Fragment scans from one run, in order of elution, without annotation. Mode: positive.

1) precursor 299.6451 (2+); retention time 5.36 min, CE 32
281.051 (100) 283.039 (54) 110.072 (37) 302.060 (32) 285.028 (27) 282.053 (25) 251.149 (16) 116.071 (14) 74.060 (14) 284.037 (13)

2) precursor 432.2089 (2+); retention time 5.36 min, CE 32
201.124 (100) 204.100 (84) 110.072 (58) 86.096 (46) 84.045 (33) 84.081 (32) 229.119 (32) 129.104 (27) 88.040 (27) 87.055 (25)

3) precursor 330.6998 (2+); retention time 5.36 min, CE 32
129.102 (100) 74.060 (89) 72.081 (78) 90.055 (73) 272.179 (73) 84.044 (50) 203.103 (41) 84.081 (41) 86.096 (28) 240.134 (24)

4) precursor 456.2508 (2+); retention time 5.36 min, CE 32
201.124 (100) 110.071 (53) 456.251 (47) 86.097 (35) 229.119 (15) 129.102 (14) 266.161 (14) 248.159 (12) 88.039 (12) 683.385 (8)

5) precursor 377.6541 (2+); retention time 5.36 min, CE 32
363.657 (100) 70.065 (94) 270.614 (44) 110.071 (38) 364.158 (34) 235.118 (30) 187.091 (29) 86.096 (24) 155.117 (18) 286.097 (17)

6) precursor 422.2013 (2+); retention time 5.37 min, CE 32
70.065 (100) 182.081 (86) 136.076 (45) 165.055 (30) 229.155 (29) 87.056 (23) 84.045 (22) 88.039 (19) 110.072 (15) 615.248 (13)

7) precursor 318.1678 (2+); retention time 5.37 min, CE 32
318.167 (100) 295.165 (62) 286.159 (27) 110.071 (27) 203.628 (19) 295.666 (18) 309.162 (17) 85.029 (13) 286.658 (11) 130.050 (9)

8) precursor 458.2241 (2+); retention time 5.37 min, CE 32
201.123 (100) 110.072 (69) 202.127 (54) 86.097 (46) 129.102 (32) 203.128 (26) 111.075 (19) 84.081 (14) 88.040 (14) 229.117 (13)

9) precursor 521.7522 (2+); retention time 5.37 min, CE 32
86.097 (100) 110.071 (87) 84.044 (62) 84.081 (54) 129.102 (46) 156.078 (25) 130.051 (23) 101.071 (20) 87.056 (20) 136.076 (17)

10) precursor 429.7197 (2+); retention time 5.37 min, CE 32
129.102 (100) 429.721 (92) 84.081 (80) 110.072 (70) 86.097 (42) 84.044 (35) 259.177 (32) 470.240 (31) 88.039 (28) 424.561 (28)

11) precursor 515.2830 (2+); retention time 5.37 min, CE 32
86.096 (100) 72.081 (96) 110.071 (90) 129.103 (71) 84.044 (65) 84.081 (51) 102.055 (34) 493.287 (31) 185.166 (30) 101.071 (25)

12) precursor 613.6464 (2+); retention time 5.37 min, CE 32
86.097 (100) 110.071 (78) 129.102 (51) 756.360 (31) 101.071 (22) 147.077 (22) 130.050 (20) 608.302 (17) 756.859 (16) 102.055 (15)

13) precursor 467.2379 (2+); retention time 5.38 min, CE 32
467.238 (100) 136.076 (42) 129.102 (39) 86.097 (36) 407.713 (35) 110.072 (32) 201.123 (32) 251.102 (28) 84.081 (22) 229.119 (20)

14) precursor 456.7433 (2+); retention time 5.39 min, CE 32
201.123 (100) 110.071 (53) 86.097 (33) 266.161 (14) 129.102 (13) 229.118 (13) 248.158 (13) 88.039 (12) 183.113 (9) 202.127 (9)

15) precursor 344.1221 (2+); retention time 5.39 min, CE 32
110.072 (100) 70.029 (99) 253.093 (88) 159.092 (87) 130.066 (74) 188.071 (70) 321.120 (38) 74.024 (36) 344.121 (35) 368.120 (30)

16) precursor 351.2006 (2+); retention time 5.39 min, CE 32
274.187 (100) 186.124 (85) 72.081 (58) 488.280 (31) 175.119 (31) 169.097 (23) 389.212 (20) 334.175 (19) 141.103 (19) 214.118 (19)

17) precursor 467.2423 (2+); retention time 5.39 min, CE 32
467.240 (100) 86.096 (41) 129.102 (40) 407.713 (39) 110.071 (37) 136.076 (34) 84.081 (34) 201.123 (31) 251.103 (27) 72.081 (21)

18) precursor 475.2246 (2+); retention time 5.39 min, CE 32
475.223 (100) 129.102 (99) 110.072 (95) 404.882 (67) 72.081 (64) 415.695 (57) 84.081 (50) 147.077 (49) 86.097 (47) 358.184 (37)

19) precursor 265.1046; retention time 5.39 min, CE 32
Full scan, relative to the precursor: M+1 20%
120.081 (100) 265.103 (77) 185.072 (12) 220.996 (9) 181.083 (8) 202.982 (5) 118.086 (5) 110.974 (4) 93.071 (4) 114.115 (4)

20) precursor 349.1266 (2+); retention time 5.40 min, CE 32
327.662 (100) 327.117 (94) 110.071 (70) 86.096 (68) 270.591 (60) 261.060 (46) 327.202 (40) 248.078 (37) 129.102 (35) 271.088 (31)

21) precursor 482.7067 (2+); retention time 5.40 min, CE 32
173.129 (100) 187.144 (60) 86.097 (50) 70.065 (48) 110.071 (31) 129.102 (31) 504.244 (30) 504.581 (28) 84.081 (20) 201.124 (20)

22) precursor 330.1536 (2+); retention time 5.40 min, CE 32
129.103 (100) 74.060 (86) 272.179 (81) 72.081 (76) 90.055 (61) 84.045 (52) 84.081 (46) 203.103 (35) 86.096 (32) 472.278 (30)

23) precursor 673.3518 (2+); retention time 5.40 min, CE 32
651.357 (100) 651.859 (51) 129.102 (41) 673.353 (17) 131.082 (17) 242.114 (14) 234.109 (11) 186.124 (10) 147.077 (10) 130.050 (7)

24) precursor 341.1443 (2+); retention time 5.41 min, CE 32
101.071 (100) 185.165 (57) 86.097 (50) 84.045 (35) 72.081 (30) 213.160 (26) 341.147 (15) 242.152 (12) 194.094 (12) 357.257 (9)

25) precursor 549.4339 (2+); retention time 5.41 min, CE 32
186.124 (100) 715.872 (80) 110.072 (53) 129.103 (45) 187.128 (40) 715.383 (37) 84.081 (29) 147.077 (25) 214.119 (24) 141.103 (23)

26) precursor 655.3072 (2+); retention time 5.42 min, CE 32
655.308 (100) 110.071 (41) 564.770 (12) 207.124 (11) 319.141 (11) 235.119 (9) 465.224 (7) 565.271 (7) 526.259 (6) 493.219 (6)

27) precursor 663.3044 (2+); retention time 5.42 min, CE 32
663.308 (100) 110.071 (46) 129.103 (10) 319.139 (10) 185.165 (10) 207.125 (10) 654.792 (8) 654.313 (8) 235.119 (7) 572.768 (7)

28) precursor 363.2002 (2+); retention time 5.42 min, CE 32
156.077 (100) 110.072 (55) 303.141 (50) 60.045 (47) 105.066 (43) 216.098 (26) 86.096 (25) 493.274 (24) 84.044 (22) 269.159 (20)

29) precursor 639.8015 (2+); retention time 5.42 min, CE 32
110.071 (100) 185.165 (94) 639.801 (86) 631.803 (79) 632.053 (69) 129.103 (63) 628.790 (55) 130.050 (54) 629.043 (54) 147.077 (53)

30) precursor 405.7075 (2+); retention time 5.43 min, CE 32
110.071 (100) 129.102 (48) 229.098 (44) 84.081 (40) 86.096 (37) 130.050 (34) 84.045 (29) 211.088 (28) 147.076 (27) 312.169 (25)

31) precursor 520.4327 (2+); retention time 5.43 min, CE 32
86.097 (100) 72.081 (74) 110.072 (61) 84.044 (55) 129.102 (38) 147.077 (38) 116.071 (35) 185.165 (30) 130.051 (28) 161.093 (23)

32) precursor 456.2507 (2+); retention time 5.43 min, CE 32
201.123 (100) 110.071 (79) 456.252 (55) 86.096 (54) 72.081 (44) 129.103 (37) 84.081 (36) 84.045 (21) 229.118 (20) 266.160 (20)

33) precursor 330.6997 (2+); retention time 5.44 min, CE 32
106.050 (100) 197.128 (75) 86.096 (69) 116.071 (47) 110.071 (33) 187.143 (32) 84.044 (29) 72.081 (26) 84.081 (25) 166.818 (23)

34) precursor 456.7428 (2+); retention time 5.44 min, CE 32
201.124 (100) 110.072 (82) 72.081 (77) 86.097 (69) 129.102 (40) 456.742 (34) 84.080 (32) 195.085 (28) 84.044 (24) 229.118 (21)

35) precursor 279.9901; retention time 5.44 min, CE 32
105.034 (100) 85.029 (30) 279.994 (5) 221.082 (5) 60.081 (3) 91.054 (3) 162.055 (3) 149.024 (3) 224.001 (2) 205.990 (2)

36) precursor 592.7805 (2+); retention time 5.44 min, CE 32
592.783 (100) 110.072 (71) 187.108 (64) 86.097 (29) 215.102 (23) 583.780 (15) 751.374 (15) 84.045 (12) 129.102 (12) 540.257 (10)

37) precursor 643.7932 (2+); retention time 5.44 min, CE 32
185.165 (100) 110.071 (67) 746.357 (41) 129.102 (40) 746.102 (34) 101.071 (32) 147.076 (31) 746.611 (29) 213.159 (28) 102.055 (27)

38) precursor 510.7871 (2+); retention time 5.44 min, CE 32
84.045 (100) 110.072 (77) 493.584 (76) 87.055 (63) 636.340 (63) 88.039 (61) 505.266 (57) 645.344 (56) 86.096 (52) 493.912 (46)

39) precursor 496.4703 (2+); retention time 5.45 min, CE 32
72.081 (100) 86.096 (97) 84.044 (52) 185.165 (50) 110.071 (33) 102.055 (29) 130.051 (29) 563.534 (25) 101.071 (23) 556.958 (23)

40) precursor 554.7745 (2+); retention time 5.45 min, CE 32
110.071 (100) 84.045 (63) 86.096 (52) 84.081 (37) 129.102 (35) 101.072 (27) 136.077 (26) 185.166 (20) 102.056 (19) 544.250 (18)

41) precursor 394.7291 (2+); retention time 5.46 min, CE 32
72.081 (100) 385.724 (76) 129.102 (68) 327.202 (40) 86.097 (37) 90.055 (35) 386.225 (28) 84.081 (27) 583.312 (23) 84.045 (22)

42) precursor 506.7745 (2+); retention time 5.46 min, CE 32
201.123 (100) 506.775 (77) 110.071 (60) 86.096 (34) 129.102 (21) 266.161 (18) 229.118 (17) 87.055 (11) 497.770 (10) 447.248 (10)

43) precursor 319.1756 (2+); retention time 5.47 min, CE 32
319.180 (100) 296.173 (62) 246.154 (23) 110.072 (22) 296.677 (18) 310.169 (16) 84.044 (14) 287.169 (14) 85.029 (13) 130.049 (12)

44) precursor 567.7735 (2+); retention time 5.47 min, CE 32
545.779 (100) 546.280 (47) 563.537 (40) 110.072 (28) 563.288 (28) 530.774 (25) 84.044 (25) 563.785 (22) 102.055 (17) 489.239 (15)

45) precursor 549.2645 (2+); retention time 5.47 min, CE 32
549.265 (100) 187.108 (86) 156.077 (34) 110.071 (32) 215.103 (30) 669.331 (17) 784.359 (16) 442.217 (15) 883.427 (12) 142.086 (10)

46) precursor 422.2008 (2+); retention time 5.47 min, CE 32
70.065 (100) 229.155 (31) 615.248 (23) 88.040 (19) 400.225 (11) 110.072 (11) 598.226 (10) 86.097 (9) 616.244 (8) 614.323 (8)

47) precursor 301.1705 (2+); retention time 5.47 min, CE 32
70.065 (100) 195.114 (24) 389.218 (23) 283.050 (20) 181.117 (19) 292.166 (14) 132.589 (13) 116.071 (13) 126.055 (8) 85.029 (7)

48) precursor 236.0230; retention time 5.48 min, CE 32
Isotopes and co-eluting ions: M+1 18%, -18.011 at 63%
192.033 (100) 236.024 (85) 210.043 (70) 174.023 (28) 56.965 (15) 222.975 (15) 221.981 (13) 192.964 (12) 228.055 (8) 218.082 (8)

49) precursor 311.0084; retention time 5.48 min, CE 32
233.986 (100) 105.035 (96) 84.080 (77) 296.913 (75) 234.995 (66) 110.072 (52)

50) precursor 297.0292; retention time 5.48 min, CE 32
283.031 (100) 281.051 (88) 266.995 (35) 265.020 (34) 73.047 (25) 225.044 (12) 91.057 (11) 285.048 (10) 248.989 (6) 274.156 (4)

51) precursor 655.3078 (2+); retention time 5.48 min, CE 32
110.071 (100) 201.124 (60) 129.102 (34) 185.165 (24) 649.351 (18) 762.359 (13) 202.127 (13) 101.071 (13) 867.973 (12) 649.038 (12)

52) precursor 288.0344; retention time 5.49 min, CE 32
99.044 (100) 199.097 (32) 244.045 (9) 86.096 (5) 118.065 (3) 199.057 (2)

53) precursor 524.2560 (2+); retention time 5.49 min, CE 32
110.071 (100) 201.124 (99) 84.045 (86) 86.096 (69) 502.262 (44) 615.997 (32) 129.102 (31) 84.081 (28) 101.071 (27) 649.348 (24)

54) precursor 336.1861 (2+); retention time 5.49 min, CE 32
336.187 (100) 313.183 (63) 123.044 (23) 290.181 (22) 313.684 (20) 165.055 (18) 110.071 (18) 147.044 (16) 304.177 (16) 281.175 (16)

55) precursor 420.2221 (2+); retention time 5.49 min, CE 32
110.071 (100) 156.077 (90) 84.045 (86) 86.096 (63) 101.071 (46) 251.150 (39) 223.155 (36) 132.102 (31) 243.134 (23) 129.066 (23)

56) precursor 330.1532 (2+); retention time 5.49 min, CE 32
84.044 (100) 86.097 (86) 132.101 (32) 136.076 (29) 101.071 (22) 141.067 (20) 197.129 (19) 290.127 (18) 157.062 (18) 187.145 (17)

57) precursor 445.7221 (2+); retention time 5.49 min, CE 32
445.722 (100) 110.072 (96) 120.081 (73) 379.204 (61) 86.097 (36) 195.088 (23) 393.200 (22) 379.705 (20) 305.668 (19) 129.103 (16)

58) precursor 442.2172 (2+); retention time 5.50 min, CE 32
442.211 (100) 110.071 (56) 201.123 (39) 335.170 (38) 72.081 (33) 156.077 (26) 86.096 (19) 202.127 (13) 385.660 (12) 84.044 (11)

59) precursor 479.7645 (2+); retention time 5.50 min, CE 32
110.072 (100) 86.097 (73) 473.222 (42) 84.045 (40) 72.081 (33) 129.102 (31) 473.554 (23) 102.055 (21) 488.280 (19) 84.081 (18)

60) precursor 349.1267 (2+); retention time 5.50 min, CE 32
327.131 (100) 270.590 (81) 86.096 (67) 327.635 (35) 248.082 (33) 262.080 (22) 168.552 (19) 183.558 (19) 261.586 (14) 129.102 (14)

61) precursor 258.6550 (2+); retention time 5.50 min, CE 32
84.044 (100) 129.102 (83) 86.096 (55) 240.135 (48) 84.081 (45) 258.656 (37) 56.050 (22) 389.242 (21) 250.695 (17) 371.227 (16)

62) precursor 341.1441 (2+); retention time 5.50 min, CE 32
84.045 (100) 86.097 (48) 249.088 (39) 110.072 (38) 101.071 (36) 281.640 (21) 132.102 (20) 277.082 (18) 223.157 (18) 506.198 (17)

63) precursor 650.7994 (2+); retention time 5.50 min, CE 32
185.165 (100) 110.071 (93) 129.102 (79) 789.716 (48) 790.051 (42) 101.071 (38) 795.724 (34) 201.124 (32) 213.160 (32) 795.387 (27)

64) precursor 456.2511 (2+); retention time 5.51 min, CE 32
201.124 (100) 110.072 (84) 446.683 (56) 86.097 (47) 129.103 (40) 72.081 (38) 84.081 (36) 84.044 (25) 397.145 (21) 330.625 (19)

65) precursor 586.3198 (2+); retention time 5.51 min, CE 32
586.320 (100) 129.102 (93) 84.081 (31) 186.124 (17) 147.077 (15) 234.108 (14) 240.134 (12) 130.050 (12) 490.262 (11) 583.309 (9)

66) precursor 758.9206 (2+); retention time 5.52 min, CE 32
758.924 (100) 129.102 (23) 216.098 (18) 105.066 (9) 147.076 (8) 685.884 (5) 186.124 (5) 731.405 (5) 687.368 (5) 181.061 (4)

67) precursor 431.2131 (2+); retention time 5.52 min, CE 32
110.071 (100) 431.213 (100) 611.277 (34) 223.156 (27) 251.150 (21) 498.193 (13) 724.362 (12) 178.134 (11) 374.672 (10) 138.066 (7)

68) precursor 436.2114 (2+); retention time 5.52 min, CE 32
72.081 (100) 110.072 (78) 209.056 (70) 129.102 (66) 227.066 (58) 86.096 (36) 436.211 (36) 84.045 (32) 337.149 (29) 84.081 (29)

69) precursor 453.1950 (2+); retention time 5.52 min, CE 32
453.195 (100) 438.190 (28) 110.072 (10) 438.691 (8) 853.391 (7) 444.190 (6) 176.066 (5) 252.153 (3) 86.097 (3) 201.125 (3)

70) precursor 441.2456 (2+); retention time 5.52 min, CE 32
201.124 (100) 110.071 (58) 86.097 (42) 441.240 (37) 432.165 (17) 129.102 (15) 88.039 (14) 653.373 (14) 229.118 (13) 266.161 (12)

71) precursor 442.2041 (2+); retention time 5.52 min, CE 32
442.204 (100) 385.662 (22) 110.072 (19) 201.124 (18) 86.097 (12) 861.422 (11) 748.336 (8) 386.162 (7) 202.127 (7) 129.102 (4)

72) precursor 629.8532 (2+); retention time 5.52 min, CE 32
629.855 (100) 129.102 (78) 621.344 (52) 620.850 (34) 196.145 (20) 214.155 (20) 621.839 (18) 234.108 (17) 186.124 (16) 197.128 (16)

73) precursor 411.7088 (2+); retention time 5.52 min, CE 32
84.044 (100) 110.072 (99) 86.097 (73) 251.151 (54) 243.134 (48) 223.155 (47) 197.129 (36) 132.102 (33) 452.228 (26) 101.071 (23)

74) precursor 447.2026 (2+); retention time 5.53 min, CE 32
70.065 (100) 110.072 (98) 72.081 (80) 86.097 (63) 84.044 (58) 187.144 (39) 84.081 (35) 129.102 (34) 101.071 (28) 136.075 (24)

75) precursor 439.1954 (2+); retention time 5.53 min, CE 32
110.071 (100) 86.096 (20) 209.140 (17) 84.044 (14) 72.081 (12) 237.135 (12) 352.161 (9) 201.124 (8) 164.118 (8) 434.208 (7)

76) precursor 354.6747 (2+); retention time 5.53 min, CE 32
84.045 (100) 110.071 (53) 101.071 (38) 129.066 (31) 251.151 (30) 223.155 (26) 243.135 (21) 197.128 (15) 434.212 (14) 86.096 (13)

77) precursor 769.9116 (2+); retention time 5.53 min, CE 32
769.909 (100) 216.098 (8) 129.102 (8) 852.456 (5) 753.389 (5) 965.556 (4) 696.878 (4) 761.405 (3) 147.077 (2) 682.345 (2)

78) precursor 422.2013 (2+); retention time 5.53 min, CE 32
70.065 (100) 87.055 (38) 229.155 (34) 185.056 (27) 614.326 (18) 88.039 (16) 70.029 (14) 615.253 (12) 598.232 (11) 422.206 (9)

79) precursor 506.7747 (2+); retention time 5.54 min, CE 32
129.102 (100) 147.076 (89) 130.050 (68) 105.066 (67) 216.098 (65) 347.165 (62) 72.081 (57) 86.096 (49) 84.081 (47) 368.177 (44)

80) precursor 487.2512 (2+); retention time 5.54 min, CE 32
186.124 (100) 72.081 (49) 760.384 (47) 214.119 (33) 661.317 (21) 532.273 (20) 141.102 (19) 169.097 (18) 127.087 (14) 761.387 (13)

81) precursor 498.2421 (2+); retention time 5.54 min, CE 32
498.242 (100) 433.721 (11) 186.124 (11) 214.119 (5) 72.081 (5) 434.223 (4) 489.730 (3) 973.497 (3) 369.198 (2) 141.102 (2)

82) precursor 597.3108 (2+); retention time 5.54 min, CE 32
597.311 (100) 129.102 (21) 84.081 (9) 611.316 (6) 724.395 (6) 588.801 (5) 512.244 (4) 130.050 (4) 240.133 (4) 147.077 (4)

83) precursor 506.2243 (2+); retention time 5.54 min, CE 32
506.226 (100) 347.166 (87) 368.178 (61) 129.102 (54) 147.077 (42) 105.066 (32) 216.099 (31) 130.050 (30) 72.081 (28) 84.081 (26)

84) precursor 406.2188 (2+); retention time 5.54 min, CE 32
201.124 (100) 110.071 (57) 86.096 (40) 406.219 (35) 583.321 (24) 229.118 (16) 284.173 (12) 129.102 (9) 88.039 (9) 156.076 (8)

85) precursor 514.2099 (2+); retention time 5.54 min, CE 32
514.211 (100) 462.204 (50) 72.081 (50) 186.124 (47) 110.071 (34) 505.206 (32) 376.165 (25) 462.705 (23) 440.684 (22) 505.703 (22)

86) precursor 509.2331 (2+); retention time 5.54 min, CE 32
509.234 (100) 491.200 (28) 444.712 (15) 87.055 (15) 491.701 (13) 500.217 (12) 482.196 (11) 72.081 (11) 186.124 (11) 677.360 (10)

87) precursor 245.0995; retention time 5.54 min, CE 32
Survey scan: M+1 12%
245.099 (100) 113.034 (4) 183.913 (3) 218.867 (2) 104.107 (2) 164.899 (1) 217.951 (1) 220.880 (1) 196.220 (1) 69.057 (1)

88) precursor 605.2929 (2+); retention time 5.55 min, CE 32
605.296 (100) 596.784 (14) 583.281 (11) 596.289 (7) 129.102 (7) 488.742 (7) 318.180 (6) 84.081 (6) 84.044 (5) 466.729 (5)

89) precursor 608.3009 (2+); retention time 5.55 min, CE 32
608.299 (100) 129.102 (12) 129.067 (11) 598.301 (10) 599.277 (10) 110.072 (10) 599.772 (10) 598.795 (9) 84.081 (7) 577.270 (4)

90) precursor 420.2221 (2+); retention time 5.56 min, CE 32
129.102 (100) 84.045 (73) 86.096 (61) 110.071 (53) 414.233 (52) 72.081 (50) 84.081 (33) 197.130 (33) 186.124 (29) 414.568 (29)

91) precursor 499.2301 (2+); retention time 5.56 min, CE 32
186.124 (100) 434.222 (95) 72.081 (59) 214.118 (47) 490.231 (39) 974.497 (28) 187.127 (25) 433.716 (23) 369.701 (22) 169.097 (22)

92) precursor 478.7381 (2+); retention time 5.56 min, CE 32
72.081 (100) 435.222 (56) 186.124 (51) 187.107 (47) 88.039 (42) 643.304 (28) 168.113 (28) 661.315 (23) 169.096 (22) 532.272 (21)

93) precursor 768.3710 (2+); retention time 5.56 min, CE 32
768.374 (100) 110.071 (42) 209.140 (25) 237.135 (13) 164.118 (11) 842.427 (7) 1299.614 (6) 759.373 (6) 590.340 (6) 352.162 (5)

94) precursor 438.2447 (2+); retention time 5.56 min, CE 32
110.071 (100) 72.081 (63) 105.066 (62) 129.102 (60) 216.097 (41) 88.040 (25) 84.045 (24) 86.097 (22) 84.080 (22) 687.361 (17)

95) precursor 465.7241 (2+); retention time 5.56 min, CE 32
110.071 (100) 352.162 (36) 334.149 (30) 209.140 (29) 237.135 (27) 437.253 (12) 164.119 (9) 290.162 (7) 350.109 (7) 304.103 (6)

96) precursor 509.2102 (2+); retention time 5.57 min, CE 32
491.199 (100) 444.711 (72) 87.056 (60) 491.702 (54) 72.081 (52) 186.124 (49) 482.195 (48) 677.362 (43) 500.217 (41) 436.217 (37)

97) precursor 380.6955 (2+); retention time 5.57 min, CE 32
72.081 (100) 110.071 (54) 532.273 (35) 201.123 (33) 229.118 (18) 86.096 (14) 661.320 (13) 249.098 (11) 209.139 (10) 130.066 (10)

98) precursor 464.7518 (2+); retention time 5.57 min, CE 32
110.071 (100) 352.163 (29) 209.140 (29) 237.134 (23) 334.151 (22) 437.254 (12) 164.119 (11) 72.081 (10) 86.096 (7) 84.044 (7)

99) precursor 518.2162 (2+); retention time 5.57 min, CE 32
86.096 (100) 491.201 (92) 110.071 (90) 72.081 (65) 84.045 (59) 129.102 (52) 87.055 (40) 84.081 (36) 491.698 (33) 654.840 (33)

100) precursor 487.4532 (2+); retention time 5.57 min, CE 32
186.124 (100) 72.081 (45) 760.386 (41) 214.118 (31) 661.318 (18) 141.103 (17) 169.098 (16) 127.087 (16) 532.280 (15) 761.388 (15)

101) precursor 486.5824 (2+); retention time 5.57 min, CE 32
186.124 (100) 760.382 (63) 72.081 (43) 214.118 (41) 661.312 (28) 532.272 (21) 141.102 (19) 169.097 (16) 127.087 (12) 88.040 (12)

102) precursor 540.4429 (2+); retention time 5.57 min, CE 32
86.097 (100) 84.044 (80) 110.071 (71) 185.165 (49) 129.102 (33) 102.055 (31) 136.076 (29) 84.081 (27) 130.050 (26) 147.076 (25)

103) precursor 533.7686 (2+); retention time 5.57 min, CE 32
110.071 (100) 533.768 (46) 84.081 (45) 239.152 (35) 129.102 (34) 84.045 (33) 86.096 (32) 240.155 (31) 404.235 (15) 417.181 (14)

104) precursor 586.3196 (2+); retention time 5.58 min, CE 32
586.321 (100) 129.102 (77) 84.081 (25) 147.077 (14) 490.265 (13) 186.125 (13) 583.311 (10) 130.050 (10) 234.108 (9) 110.072 (8)

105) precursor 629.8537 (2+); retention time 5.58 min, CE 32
110.071 (100) 129.102 (71) 201.124 (33) 126.055 (24) 197.129 (20) 130.049 (18) 302.783 (18) 101.071 (18) 185.166 (18) 621.335 (16)

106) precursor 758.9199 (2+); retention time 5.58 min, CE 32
201.124 (100) 110.072 (100) 126.055 (84) 138.055 (81) 144.066 (71) 314.084 (66) 186.076 (57) 129.102 (46) 204.086 (42) 853.438 (41)

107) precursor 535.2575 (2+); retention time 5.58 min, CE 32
110.071 (100) 86.097 (51) 84.081 (50) 129.102 (46) 84.045 (38) 136.076 (23) 239.149 (19) 101.071 (17) 531.267 (15) 527.018 (14)

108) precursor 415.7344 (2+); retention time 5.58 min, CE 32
86.097 (100) 360.225 (73) 72.081 (69) 261.156 (62) 129.102 (59) 84.044 (45) 459.293 (34) 147.113 (30) 102.055 (29) 354.166 (25)

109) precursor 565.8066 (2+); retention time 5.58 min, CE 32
129.102 (100) 543.812 (75) 521.799 (58) 544.313 (34) 84.081 (34) 522.298 (26) 186.124 (25) 234.109 (18) 147.076 (16) 185.092 (15)

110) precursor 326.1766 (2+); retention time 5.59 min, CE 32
110.072 (100) 187.108 (63) 84.045 (52) 70.065 (48) 86.096 (34) 326.178 (26) 251.150 (15) 338.185 (14) 224.960 (13) 177.452 (13)

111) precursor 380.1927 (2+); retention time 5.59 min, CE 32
249.099 (100) 380.193 (84) 221.104 (81) 110.072 (32) 176.082 (24) 204.077 (8) 267.108 (8) 166.062 (7) 362.182 (5) 269.162 (4)

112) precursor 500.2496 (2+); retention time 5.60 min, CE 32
110.072 (100) 70.065 (96) 84.044 (64) 86.096 (60) 500.250 (38) 129.103 (38) 101.071 (35) 84.081 (32) 72.081 (24) 214.156 (24)

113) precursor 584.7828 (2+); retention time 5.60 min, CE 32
110.071 (100) 84.045 (69) 86.096 (65) 201.124 (55) 129.102 (33) 540.775 (30) 101.071 (30) 84.081 (29) 692.025 (24) 132.101 (23)

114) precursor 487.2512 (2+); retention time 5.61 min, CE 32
186.124 (100) 760.365 (68) 72.081 (40) 214.118 (39) 169.098 (23) 661.316 (22) 532.268 (21) 141.103 (18) 761.406 (18) 302.789 (17)

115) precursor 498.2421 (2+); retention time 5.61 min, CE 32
72.081 (100) 86.096 (87) 84.044 (49) 185.165 (39) 110.071 (38) 102.055 (31) 129.102 (29) 84.081 (22) 101.071 (22) 130.050 (22)

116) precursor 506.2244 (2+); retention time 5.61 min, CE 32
110.071 (100) 86.097 (86) 72.081 (57) 201.123 (53) 129.102 (52) 84.044 (51) 70.066 (45) 84.081 (36) 644.291 (32) 347.168 (29)

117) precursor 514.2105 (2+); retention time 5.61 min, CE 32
110.071 (100) 385.220 (35) 86.097 (26) 401.178 (24) 183.113 (20) 72.081 (19) 112.088 (17) 111.075 (17) 209.141 (16) 287.135 (15)

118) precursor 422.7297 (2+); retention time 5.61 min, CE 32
186.124 (100) 631.341 (51) 72.081 (51) 214.119 (27) 403.230 (22) 532.273 (20) 141.102 (20) 169.097 (18) 88.039 (15) 127.087 (14)

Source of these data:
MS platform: Thermo Q Exactive HF-X Orbitrap
Study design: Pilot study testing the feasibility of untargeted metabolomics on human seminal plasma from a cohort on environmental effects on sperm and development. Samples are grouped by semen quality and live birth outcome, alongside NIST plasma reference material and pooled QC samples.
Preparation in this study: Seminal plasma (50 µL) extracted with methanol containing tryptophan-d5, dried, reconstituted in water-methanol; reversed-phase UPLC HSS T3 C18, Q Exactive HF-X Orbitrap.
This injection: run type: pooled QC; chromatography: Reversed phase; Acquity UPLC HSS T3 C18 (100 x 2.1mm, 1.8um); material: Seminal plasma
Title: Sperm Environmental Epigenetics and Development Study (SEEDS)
